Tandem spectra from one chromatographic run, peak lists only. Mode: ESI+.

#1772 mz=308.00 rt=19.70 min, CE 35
mz,relative abundance
280.01,100
244.04,93
266.02,55
202.06,28
245.03,12
174.97,10
209.17,9
208.08,7
180.06,4
237.99,2
216.17,2
223.01,2
106.13,1

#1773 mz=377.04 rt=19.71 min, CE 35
mz,relative abundance
308.98,100
308.04,38

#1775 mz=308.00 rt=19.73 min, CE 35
mz,relative abundance
280.03,100
244.08,90
265.96,54
201.98,30
245.14,12
209.09,9
175.00,9
208.09,7
180.11,4
238.00,3
216.01,3
223.00,2
240.04,1

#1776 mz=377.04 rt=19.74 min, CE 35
mz,relative abundance
308.95,100
307.98,29

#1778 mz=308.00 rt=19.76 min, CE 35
mz,relative abundance
280.02,100
244.07,91
265.94,54
201.98,30
245.12,12
209.10,10
175.12,9
208.07,7
180.13,4
238.04,3
216.17,3
223.02,3
240.02,1

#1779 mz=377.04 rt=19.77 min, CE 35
mz,relative abundance
309.00,100
308.02,31

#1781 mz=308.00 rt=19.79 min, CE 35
mz,relative abundance
279.99,100
244.06,91
266.01,53
201.99,28
245.14,14
209.18,10
175.06,9
208.09,6
180.17,3
238.09,3
216.13,2
223.06,2
240.04,1
267.04,1

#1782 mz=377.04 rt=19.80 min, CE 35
mz,relative abundance
309.03,100
308.14,36

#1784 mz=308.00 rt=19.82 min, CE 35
mz,relative abundance
280.02,100
244.06,90
265.95,54
202.01,29
245.05,13
174.99,9
209.13,8
208.06,8
180.07,3
238.07,3
216.04,3
222.97,3
240.04,1

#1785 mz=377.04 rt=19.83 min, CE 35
mz,relative abundance
309.03,100
308.12,36
215.21,1

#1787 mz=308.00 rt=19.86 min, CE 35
mz,relative abundance
279.99,100
244.09,94
265.92,54
202.01,28
245.14,13
175.00,10
209.18,9
208.09,8
180.12,4
238.06,3
223.06,2
216.14,2

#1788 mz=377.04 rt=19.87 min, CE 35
mz,relative abundance
308.99,100
308.01,29

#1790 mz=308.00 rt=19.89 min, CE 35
mz,relative abundance
280.03,100
244.06,86
265.97,52
202.03,29
245.14,13
209.18,9
175.08,8
208.05,7
180.16,3
238.02,3
223.08,3
216.06,2
106.12,1

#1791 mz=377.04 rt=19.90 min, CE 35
mz,relative abundance
308.99,100
307.98,31

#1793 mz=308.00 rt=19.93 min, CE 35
mz,relative abundance
279.99,100
244.03,88
265.94,52
202.08,26
245.05,14
209.13,9
175.06,8
208.08,8
237.97,4
180.06,3
222.96,2
216.13,2

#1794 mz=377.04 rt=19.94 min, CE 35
mz,relative abundance
308.98,100
307.97,30

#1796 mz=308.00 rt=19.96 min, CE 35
mz,relative abundance
280.00,100
244.06,89
265.94,52
201.99,30
245.06,13
209.11,9
208.06,8
174.99,8
180.06,3
238.02,3
223.01,2
216.06,2
290.12,2
240.11,1

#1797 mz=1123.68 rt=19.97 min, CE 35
mz,relative abundance
1065.63,100
1105.65,24
994.60,7
1037.62,4
1095.65,3
1066.61,3
863.49,2
898.57,2
1061.66,2
948.58,1

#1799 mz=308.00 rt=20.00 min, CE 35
mz,relative abundance
280.02,100
244.07,87
265.96,52
202.01,29
245.07,13
174.98,9
209.14,9
208.09,8
180.00,4
238.08,3
216.11,2
222.98,2
290.16,1
289.05,1

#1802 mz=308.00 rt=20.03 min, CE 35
mz,relative abundance
279.97,100
244.06,91
265.97,50
202.08,28
245.08,13
174.95,10
209.10,9
208.10,8
180.19,4
238.04,3
223.06,2
216.11,2
289.10,2
290.09,1

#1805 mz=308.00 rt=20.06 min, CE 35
mz,relative abundance
280.00,100
244.05,89
265.95,51
202.00,28
245.13,12
209.18,10
174.99,8
208.09,8
237.96,3
180.05,3
222.98,3
216.15,2
289.08,1
290.09,1

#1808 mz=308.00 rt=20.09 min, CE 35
mz,relative abundance
280.02,100
244.05,86
266.00,50
202.01,27
245.13,12
174.99,9
209.12,8
208.09,7
180.10,3
237.98,3
222.97,2
216.08,2

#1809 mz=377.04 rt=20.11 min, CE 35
mz,relative abundance
308.98,100
307.99,29

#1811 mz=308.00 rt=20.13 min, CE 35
mz,relative abundance
279.99,100
244.07,90
265.94,54
202.06,28
245.14,13
209.12,9
175.00,9
208.11,8
180.10,3
238.00,3
222.98,2
216.11,2
106.17,1

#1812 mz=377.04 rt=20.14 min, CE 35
mz,relative abundance
308.99,100
307.99,30

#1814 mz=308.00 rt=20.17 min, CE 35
mz,relative abundance
279.98,100
244.01,83
265.98,52
202.10,27
245.04,14
209.09,10
175.08,9
208.09,8
238.06,3
179.96,3
223.02,2
216.11,2

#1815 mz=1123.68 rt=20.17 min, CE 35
mz,relative abundance
1065.63,100
1105.65,25
994.57,7
1037.64,4
1095.64,4
1066.62,3
863.54,2
898.61,2
948.62,1
1061.77,1

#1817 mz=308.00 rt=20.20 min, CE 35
mz,relative abundance
280.03,100
244.07,90
265.93,53
202.01,29
245.13,13
209.07,11
208.08,9
174.95,9
180.10,3
238.02,3
222.97,2
216.07,2

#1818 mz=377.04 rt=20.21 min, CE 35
mz,relative abundance
308.99,100
307.99,29

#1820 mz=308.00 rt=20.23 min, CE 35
mz,relative abundance
279.99,100
244.05,85
265.96,53
202.00,29
245.14,12
209.12,10
175.08,8
208.08,7
180.15,3
238.07,3
216.11,2
223.04,2
106.13,1

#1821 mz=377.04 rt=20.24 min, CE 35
mz,relative abundance
308.99,100
307.99,31

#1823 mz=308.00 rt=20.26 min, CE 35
mz,relative abundance
280.03,100
244.05,88
265.95,50
202.00,28
245.11,12
209.09,9
175.13,8
208.11,7
180.16,3
238.03,3
216.12,2
223.05,2
240.06,1

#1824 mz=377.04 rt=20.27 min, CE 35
mz,relative abundance
308.98,100
307.99,29

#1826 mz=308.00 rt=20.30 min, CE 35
mz,relative abundance
280.01,100
244.06,87
265.98,53
202.02,29
245.07,12
209.15,10
175.03,8
208.10,7
180.13,3
238.05,3
222.94,2
216.10,2
240.11,1

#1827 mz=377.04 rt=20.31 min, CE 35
mz,relative abundance
308.96,100
307.97,32
215.15,2

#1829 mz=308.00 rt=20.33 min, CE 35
mz,relative abundance
279.99,100
244.04,87
265.97,54
201.99,28
245.07,11
175.03,10
209.18,10
208.11,7
180.07,3
238.06,3
222.90,2
216.01,2
240.14,1

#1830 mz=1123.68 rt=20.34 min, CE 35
mz,relative abundance
1065.62,100
1105.62,25
994.57,7
1037.63,4
1095.72,4
1066.59,3
863.50,2
898.57,2
1061.67,1
948.59,1
1106.70,1

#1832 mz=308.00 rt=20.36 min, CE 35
mz,relative abundance
280.01,100
244.05,88
265.95,50
202.06,27
245.10,11
209.18,9
175.01,9
208.06,8
180.14,3
238.06,3
222.97,2
216.10,2
240.00,1

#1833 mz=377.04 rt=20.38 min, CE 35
mz,relative abundance
308.99,100
307.98,32
215.17,4
359.16,1
185.12,1

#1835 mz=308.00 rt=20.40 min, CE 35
mz,relative abundance
280.02,100
244.10,86
265.91,53
201.96,28
245.13,12
175.04,9
209.16,9
208.11,8
243.48,7
180.19,4
237.96,3
216.08,3
223.03,2
240.05,1

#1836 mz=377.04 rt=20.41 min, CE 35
mz,relative abundance
308.99,100
308.04,34
215.04,4
359.09,2
185.03,1

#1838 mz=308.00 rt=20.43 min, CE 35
mz,relative abundance
280.00,100
244.10,89
265.92,54
202.00,29
245.12,13
209.09,9
243.45,9
175.10,9
208.08,8
180.10,4
238.05,3
222.99,2
216.14,2
215.22,2

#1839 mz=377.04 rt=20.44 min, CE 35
mz,relative abundance
308.96,100
307.97,31
215.17,2

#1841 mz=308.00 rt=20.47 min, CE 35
mz,relative abundance
280.00,100
244.00,92
265.96,53
202.01,29
245.12,11
209.09,9
175.02,9
208.06,8
238.08,3
180.15,3
223.06,2
216.04,2
215.12,1
240.08,1

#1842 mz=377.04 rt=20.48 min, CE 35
mz,relative abundance
308.98,100
308.00,30

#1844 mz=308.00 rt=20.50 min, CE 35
mz,relative abundance
280.04,100
244.04,88
265.95,51
202.08,27
245.16,12
209.08,9
175.07,7
208.08,7
180.04,3
216.16,3
223.01,3
238.03,3
215.29,1
240.05,1

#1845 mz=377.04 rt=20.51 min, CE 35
mz,relative abundance
308.98,100
307.99,30

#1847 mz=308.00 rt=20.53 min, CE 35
mz,relative abundance
280.03,100
244.04,90
265.97,52
202.09,28
245.05,14
209.08,10
175.10,8
208.09,7
180.16,4
238.05,3
216.16,2
222.98,2
240.03,1
267.00,1

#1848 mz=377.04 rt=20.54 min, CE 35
mz,relative abundance
308.97,100
307.96,31

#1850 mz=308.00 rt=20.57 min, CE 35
mz,relative abundance
280.02,100
244.07,93
265.92,55
201.98,30
245.07,15
174.97,11
209.07,10
208.08,10
180.19,4
238.03,3
216.08,2
223.05,2
239.93,1
215.32,1

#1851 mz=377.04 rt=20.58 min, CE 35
mz,relative abundance
308.98,100
307.99,29

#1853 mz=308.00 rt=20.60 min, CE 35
mz,relative abundance
280.08,100
244.02,88
265.97,54
202.10,29
245.13,14
209.09,10
175.10,8
208.08,7
180.07,3
238.02,3
216.17,3
223.03,2
240.13,1

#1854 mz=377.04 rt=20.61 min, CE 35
mz,relative abundance
309.00,100
308.00,29

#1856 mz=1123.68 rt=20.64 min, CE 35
mz,relative abundance
1065.64,100
1105.66,24
994.59,7
1037.65,4
1095.66,3
1066.62,3
863.63,2
898.54,2
1061.71,2
948.65,1

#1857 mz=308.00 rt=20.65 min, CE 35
mz,relative abundance
280.03,100
244.05,88
265.97,55
202.00,27
245.15,12
174.99,10
209.12,9
208.08,7
180.14,4
237.94,3
216.16,2
223.05,2
240.10,1

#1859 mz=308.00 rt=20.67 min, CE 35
mz,relative abundance
280.03,100
244.05,88
265.96,54
202.08,29
245.14,12
209.18,8
175.01,7
208.08,7
180.15,3
238.02,3
216.14,2
223.04,2
215.24,1

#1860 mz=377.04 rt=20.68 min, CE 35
mz,relative abundance
308.99,100
307.99,30

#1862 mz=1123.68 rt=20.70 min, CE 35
mz,relative abundance
1065.62,100
1105.65,24
994.60,8
1037.64,4
1095.65,3
1066.70,3
863.42,3
1061.69,2
898.56,2
948.64,1

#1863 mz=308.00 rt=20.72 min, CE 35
mz,relative abundance
280.04,100
244.03,89
265.97,50
202.01,28
245.04,12
209.14,9
175.06,8
208.05,8
180.09,3
216.18,3
238.06,3
223.08,2
240.05,1
106.14,1

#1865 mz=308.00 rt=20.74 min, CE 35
mz,relative abundance
279.99,100
244.04,90
266.00,53
201.97,28
245.13,13
209.12,9
175.01,9
208.07,8
180.14,3
238.07,3
223.00,2
216.15,2
240.06,1

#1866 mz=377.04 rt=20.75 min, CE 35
mz,relative abundance
308.98,100
308.01,28

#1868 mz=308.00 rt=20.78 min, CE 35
mz,relative abundance
280.10,100
244.06,88
265.96,53
202.01,28
245.05,12
209.15,9
208.08,8
175.01,8
180.16,4
238.06,3
222.95,2
216.07,2

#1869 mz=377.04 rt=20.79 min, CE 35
mz,relative abundance
308.99,100
307.99,31

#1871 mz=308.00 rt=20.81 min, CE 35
mz,relative abundance
280.04,100
244.08,91
265.94,53
202.00,28
245.08,14
175.05,10
209.10,9
208.11,7
180.15,3
216.14,3
237.93,3
223.04,2
240.09,1

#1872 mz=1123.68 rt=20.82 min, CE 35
mz,relative abundance
1065.61,100
1105.63,24
994.59,7
1037.64,4
1095.69,3
1066.73,3
863.46,3
898.52,2
948.62,2
1061.69,2
1106.70,1

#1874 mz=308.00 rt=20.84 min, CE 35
mz,relative abundance
279.99,100
244.08,95
265.91,54
201.98,30
245.05,12
209.10,11
174.99,9
208.09,8
180.08,4
237.97,4
216.14,2
223.03,2
240.00,1

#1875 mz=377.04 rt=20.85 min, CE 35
mz,relative abundance
309.02,100
308.12,38

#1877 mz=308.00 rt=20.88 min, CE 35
mz,relative abundance
280.02,100
244.04,90
265.93,52
201.97,30
245.04,13
209.15,10
175.00,8
208.08,7
180.18,3
237.98,3
223.03,3
216.11,2
240.03,1

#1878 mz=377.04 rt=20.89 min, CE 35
mz,relative abundance
308.97,100
307.95,31

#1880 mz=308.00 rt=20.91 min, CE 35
mz,relative abundance
280.01,100
244.07,89
265.93,53
201.98,29
245.16,13
209.11,9
174.99,9
208.09,8
180.10,3
238.06,3
216.07,2
223.02,2

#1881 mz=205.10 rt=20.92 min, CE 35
mz,relative abundance
188.08,100

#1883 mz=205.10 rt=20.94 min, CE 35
mz,relative abundance
188.08,100

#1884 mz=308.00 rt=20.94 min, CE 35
mz,relative abundance
280.01,100
244.05,90
265.94,49
201.99,28
245.04,12
174.99,9
209.10,9
208.08,8
180.14,3
237.97,3
216.05,2
223.03,2
240.06,1

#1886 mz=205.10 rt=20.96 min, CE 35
mz,relative abundance
188.09,100

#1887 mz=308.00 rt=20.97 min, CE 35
mz,relative abundance
280.07,100
244.06,91
265.96,55
202.02,30
245.07,12
209.11,9
175.07,9
208.11,8
238.05,3
180.07,3
216.11,2
223.07,2
106.13,1

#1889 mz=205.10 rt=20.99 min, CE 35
mz,relative abundance
188.13,100

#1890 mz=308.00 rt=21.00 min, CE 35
mz,relative abundance
280.02,100
244.07,88
265.91,51
201.97,30
245.06,13
209.17,9
174.98,8
208.08,7
180.07,4
238.04,3
216.13,3
223.08,2

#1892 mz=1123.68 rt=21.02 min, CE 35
mz,relative abundance
1065.65,100
1105.65,25
994.56,7
1037.60,4
1066.60,4
1095.67,3
863.39,2
898.62,2
1061.71,2
948.55,1
1106.60,1

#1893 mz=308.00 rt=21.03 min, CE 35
mz,relative abundance
280.01,100
244.04,90
265.96,51
202.02,29
245.14,13
209.18,9
175.08,9
208.12,7
180.08,3
237.96,3
216.08,2
223.08,2
240.10,1

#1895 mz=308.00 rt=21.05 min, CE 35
mz,relative abundance
280.03,100
244.07,92
265.97,53
202.01,30
245.12,14
174.98,9
209.18,9
208.08,8
180.16,4
238.04,3
222.97,3
216.16,2
240.12,1

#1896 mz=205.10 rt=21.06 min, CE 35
mz,relative abundance
188.07,100

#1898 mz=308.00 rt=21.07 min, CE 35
mz,relative abundance
280.02,100
244.06,85
265.95,52
202.07,28
245.07,13
174.99,9
209.10,9
208.08,8
180.12,3
238.04,3
222.95,3
216.13,2
240.10,1

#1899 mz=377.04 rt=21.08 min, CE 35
mz,relative abundance
308.98,100
308.01,30

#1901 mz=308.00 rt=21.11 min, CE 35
mz,relative abundance
280.02,100
244.03,91
265.97,53
202.01,29
245.13,12
175.00,9
209.19,9
208.09,8
180.08,3
222.97,2
238.10,2
216.16,2

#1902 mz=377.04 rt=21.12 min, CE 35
mz,relative abundance
309.00,100
308.00,29

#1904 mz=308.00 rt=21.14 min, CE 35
mz,relative abundance
279.99,100
244.07,91
265.96,53
202.06,29
245.10,12
209.18,9
175.02,9
208.09,7
180.16,3
237.98,3
223.08,3
216.10,2
267.04,1
106.13,1

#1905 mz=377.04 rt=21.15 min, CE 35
mz,relative abundance
309.01,100
308.00,32

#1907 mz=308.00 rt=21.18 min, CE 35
mz,relative abundance
279.98,100
244.07,86
265.95,54
201.99,29
245.08,13
209.19,10
175.00,9
208.09,8
180.16,3
237.97,3
216.04,2
223.07,2

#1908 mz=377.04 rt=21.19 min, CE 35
mz,relative abundance
308.98,100
307.99,31

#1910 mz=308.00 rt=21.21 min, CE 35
mz,relative abundance
280.00,100
244.06,85
265.95,52
201.99,27
245.09,13
174.98,9
209.18,9
208.10,8
237.97,4
180.20,3
223.06,2
216.00,2
266.93,1

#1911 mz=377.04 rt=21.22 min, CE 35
mz,relative abundance
309.04,100
307.96,30

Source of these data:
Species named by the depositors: Hevea brasiliensis
Instrument: LTQ-FT (Thermo Fisher Scientific)
This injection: tissue: leaf; isolate: KDRI2022_MSR1_SSP002; organism: Hevea brasiliensis
Title: Hevea brasiliensis leaf metabolite analysis
